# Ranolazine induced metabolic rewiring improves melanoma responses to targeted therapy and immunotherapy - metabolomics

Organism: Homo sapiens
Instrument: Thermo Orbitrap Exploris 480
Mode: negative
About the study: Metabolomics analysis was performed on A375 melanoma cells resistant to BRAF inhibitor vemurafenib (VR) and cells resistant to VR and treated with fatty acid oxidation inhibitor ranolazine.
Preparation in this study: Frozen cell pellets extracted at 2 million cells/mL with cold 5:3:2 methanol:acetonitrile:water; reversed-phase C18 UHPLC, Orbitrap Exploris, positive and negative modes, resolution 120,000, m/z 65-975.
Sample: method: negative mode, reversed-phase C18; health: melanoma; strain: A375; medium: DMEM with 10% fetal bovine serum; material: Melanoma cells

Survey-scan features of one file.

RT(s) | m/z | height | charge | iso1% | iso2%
126 | 585.328 | 4.4e5 | 1 | 50 | -
126 | 215.165 | 2.8e5 | - | - | -
126 | 449.249 | 2.2e5 | 2 | 41 | -
126 | 347.208 | 1.6e5 | - | - | -
126 | 473.403 | 1.6e5 | - | - | -
126 | 431.171 | 1.3e5 | - | - | -
126 | 423.279 | 1.2e5 | - | - | -
126 | 301.202 | 1.2e5 | - | - | -
126 | 401.141 | 8.0e4 | - | - | -
126 | 97.328 | 7.6e4 | - | - | -
126 | 315.145 | 7.1e4 | - | - | -
126 | 436.282 | 7.0e4 | - | - | -
126 | 503.108 | 6.8e4 | - | - | -
126 | 406.307 | 6.7e4 | - | - | -
126 | 271.191 | 6.6e5 | 1 | 19 | -
126 | 480.310 | 5.3e5 | 1 | 25 | -
126 | 462.257 | 1.7e5 | 2 | 62 | -
126 | 829.521 | 1.5e5 | 1 | 60 | -
126 | 848.446 | 9.5e4 | - | - | -
126 | 389.218 | 8.3e4 | - | - | -
126 | 806.481 | 8.2e4 | - | - | -
126 | 911.565 | 7.8e4 | - | - | -
126 | 387.257 | 5.8e4 | - | - | -
126 | 721.503 | 5.3e5 | - | - | -
126 | 83.058 | 5.0e5 | - | - | -
126 | 283.192 | 3.5e5 | 1 | 23 | -
126 | 277.145 | 2.2e5 | - | - | -
126 | 554.347 | 1.9e5 | 1 | 29 | -
126 | 816.509 | 1.7e5 | - | - | -
126 | 359.244 | 1.1e5 | - | - | -
126 | 540.331 | 1.1e5 | - | - | -
126 | 501.111 | 1.1e5 | - | - | -
126 | 952.012 | 1.0e5 | 2 | 84 | -
126 | 760.946 | 9.4e4 | 2 | 71 | -
126 | 788.545 | 9.4e4 | - | - | -
126 | 331.213 | 8.7e4 | - | - | -
126 | 201.077 | 7.5e4 | - | - | -
126 | 85.949 | 7.2e4 | - | - | -
126 | 901.581 | 7.0e4 | - | - | -
126 | 723.509 | 6.7e4 | - | - | -
126 | 71.014 | 6.6e4 | - | - | -
126 | 366.221 | 4.3e5 | - | - | -
126 | 129.019 | 5.8e4 | - | - | -
126 | 117.056 | 5.4e4 | - | - | -
127 | 397.108 | 1.0e5 | - | - | -
127 | 358.250 | 7.6e4 | - | - | -
127 | 720.897 | 7.3e5 | 2 | 83 | -
127 | 357.228 | 2.5e5 | 1 | 22 | -
127 | 389.255 | 1.7e5 | - | - | -
127 | 286.210 | 1.1e5 | - | - | -
127 | 97.328 | 9.8e4 | - | - | -
127 | 340.239 | 9.4e4 | - | - | -
127 | 497.168 | 9.1e4 | - | - | -
127 | 144.923 | 8.7e4 | - | - | -
127 | 340.203 | 7.5e4 | - | - | -
127 | 405.146 | 6.9e4 | - | - | -
127 | 363.185 | 6.6e4 | - | - | -
127 | 180.067 | 6.2e4 | - | - | -
127 | 849.550 | 5.9e4 | - | - | -
127 | 374.113 | 5.6e4 | - | - | -
127 | 385.223 | 5.6e4 | - | - | -
127 | 641.370 | 2.0e5 | 1 | 49 | -
127 | 287.223 | 1.9e5 | - | - | -
127 | 959.521 | 1.6e5 | 2 | 62 | -
127 | 832.495 | 1.5e5 | - | - | -
127 | 377.254 | 8.1e4 | - | - | -
127 | 257.103 | 6.3e4 | - | - | -
127 | 405.268 | 2.9e5 | 1 | 22 | -
127 | 223.134 | 2.4e5 | - | - | -
127 | 655.385 | 2.1e5 | - | - | -
127 | 185.082 | 8.7e4 | - | - | -
127 | 161.936 | 6.4e4 | - | - | -
128 | 459.260 | 2.8e5 | - | - | -
128 | 341.233 | 2.7e5 | - | - | -
128 | 195.139 | 2.7e5 | - | - | -
128 | 375.279 | 2.2e5 | - | - | -
128 | 419.283 | 2.2e5 | - | - | -
128 | 448.167 | 2.0e5 | - | - | -
128 | 435.278 | 1.7e5 | - | - | -
128 | 287.186 | 1.1e5 | - | - | -
128 | 297.207 | 1.1e5 | - | - | -
128 | 175.080 | 8.4e4 | - | - | -
128 | 101.061 | 8.3e4 | - | - | -
128 | 367.168 | 7.2e4 | - | - | -
128 | 645.450 | 6.9e4 | - | - | -
128 | 243.197 | 6.5e5 | 1 | 18 | -
128 | 325.079 | 4.8e5 | - | - | -
128 | 227.399 | 3.8e5 | - | - | -
128 | 722.506 | 2.2e5 | - | - | -
128 | 533.292 | 1.4e5 | - | - | -
128 | 498.263 | 1.4e5 | - | - | -
128 | 251.060 | 1.0e5 | - | - | -
128 | 191.108 | 9.6e4 | - | - | -
128 | 118.933 | 6.9e4 | - | - | -
128 | 489.269 | 6.2e4 | - | - | -
128 | 413.231 | 6.2e4 | - | - | -
128 | 366.221 | 6.8e5 | - | - | -
128 | 219.103 | 3.0e5 | - | - | -
128 | 446.331 | 1.1e5 | - | - | -
128 | 656.389 | 1.1e5 | - | - | -
128 | 305.176 | 1.1e5 | - | - | -
128 | 382.307 | 1.0e5 | - | - | -
128 | 243.160 | 9.8e4 | - | - | -
128 | 93.824 | 9.6e4 | - | - | -
128 | 373.260 | 8.3e4 | - | - | -
128 | 507.191 | 7.9e4 | - | - | -
128 | 405.249 | 6.6e4 | - | - | -
128 | 245.103 | 5.6e4 | - | - | -
128 | 435.122 | 2.8e5 | - | - | -
128 | 428.313 | 2.4e5 | 1 | 30 | -
128 | 375.239 | 2.1e5 | - | - | -
128 | 313.202 | 2.0e5 | - | - | -
128 | 361.223 | 1.9e5 | - | - | -
128 | 408.269 | 1.7e5 | - | - | -
128 | 442.329 | 1.3e5 | - | - | -
128 | 390.295 | 1.2e5 | - | - | -
128 | 404.255 | 1.2e5 | - | - | -
128 | 472.347 | 1.1e5 | - | - | -
128 | 445.303 | 1.1e5 | - | - | -
128 | 207.139 | 9.9e4 | - | - | -
128 | 315.218 | 8.8e4 | - | - | -
128 | 94.925 | 6.4e4 | - | - | -
128 | 184.916 | 5.7e4 | - | - | -
128 | 329.197 | 5.6e4 | - | - | -
129 | 473.218 | 3.5e5 | 1 | 38 | -
129 | 421.106 | 2.3e5 | 1 | 40 | -
129 | 459.202 | 2.3e5 | - | - | -
129 | 404.151 | 1.1e5 | - | - | -
129 | 437.119 | 8.6e4 | - | - | -
129 | 331.249 | 7.1e4 | - | - | -
129 | 433.263 | 6.9e4 | - | - | -
129 | 545.264 | 1.3e5 | - | - | -
129 | 405.286 | 8.9e4 | - | - | -
129 | 341.252 | 8.8e4 | - | - | -
129 | 366.222 | 5.6e5 | - | - | -
129 | 109.041 | 1.7e5 | - | - | -
129 | 355.249 | 1.0e5 | - | - | -
129 | 113.024 | 8.1e4 | - | - | -
129 | 251.165 | 7.4e4 | - | - | -
129 | 86.025 | 7.0e4 | - | - | -
129 | 387.275 | 6.1e4 | - | - | -
130 | 285.207 | 6.5e5 | 1 | 22 | -
130 | 412.171 | 2.8e5 | - | - | -
130 | 847.444 | 1.6e5 | - | - | -
130 | 345.032 | 1.5e5 | - | - | -
130 | 392.292 | 1.2e5 | - | - | -
130 | 97.328 | 1.1e5 | - | - | -
130 | 430.183 | 1.0e5 | - | - | -
130 | 169.123 | 1.0e5 | - | - | -
130 | 422.303 | 8.2e4 | - | - | -
130 | 706.898 | 8.1e4 | - | - | -
130 | 931.553 | 7.2e4 | - | - | -
130 | 468.235 | 6.5e4 | - | - | -
130 | 865.572 | 4.3e5 | 1 | 29 | -
130 | 222.077 | 4.1e5 | - | - | -
130 | 307.078 | 4.0e5 | 1 | 31 | -
130 | 705.892 | 1.7e5 | 2 | 60 | -
130 | 95.952 | 1.1e5 | - | - | -
130 | 319.177 | 8.5e4 | - | - | -
130 | 369.265 | 8.1e4 | - | - | -
130 | 482.255 | 8.1e4 | - | - | -
130 | 653.357 | 6.5e4 | - | - | -
130 | 393.313 | 6.4e4 | - | - | -
130 | 463.328 | 3.8e5 | - | - | -
130 | 225.111 | 2.1e5 | - | - | -
130 | 565.396 | 1.6e5 | - | - | -
130 | 132.900 | 1.4e5 | - | - | -
130 | 561.401 | 1.0e5 | - | - | -
130 | 585.492 | 8.9e4 | - | - | -
130 | 631.515 | 7.6e4 | - | - | -
130 | 431.177 | 7.2e4 | - | - | -
130 | 289.087 | 3.6e5 | 1 | 22 | -
130 | 297.171 | 1.3e5 | - | - | -
130 | 308.198 | 7.9e4 | - | - | -
130 | 283.155 | 6.2e4 | - | - | -
130 | 241.145 | 5.6e4 | - | - | -
131 | 366.221 | 8.1e5 | - | - | -
131 | 311.223 | 2.8e5 | - | - | -
131 | 253.181 | 1.5e5 | - | - | -
131 | 277.181 | 1.1e5 | - | - | -
131 | 93.824 | 9.9e4 | - | - | -
131 | 525.310 | 6.1e4 | - | - | -
131 | 422.266 | 7.3e4 | - | - | -
131 | 391.289 | 5.1e5 | - | - | -
131 | 438.253 | 2.9e5 | - | - | -
131 | 506.137 | 1.1e5 | - | - | -
131 | 253.145 | 1.0e5 | - | - | -
131 | 470.286 | 1.0e5 | - | - | -
131 | 245.103 | 7.4e4 | - | - | -
131 | 341.091 | 5.5e4 | - | - | -
132 | 287.071 | 1.3e5 | - | - | -
132 | 92.928 | 1.3e5 | - | - | -
132 | 381.241 | 1.3e5 | - | - | -
132 | 312.226 | 9.7e4 | - | - | -
132 | 173.118 | 7.6e4 | - | - | -
132 | 582.378 | 7.0e4 | - | - | -
132 | 387.257 | 6.2e4 | - | - | -
132 | 275.054 | 5.6e4 | - | - | -
132 | 428.874 | 7.2e5 | - | - | -
132 | 327.218 | 6.3e5 | 1 | 23 | -
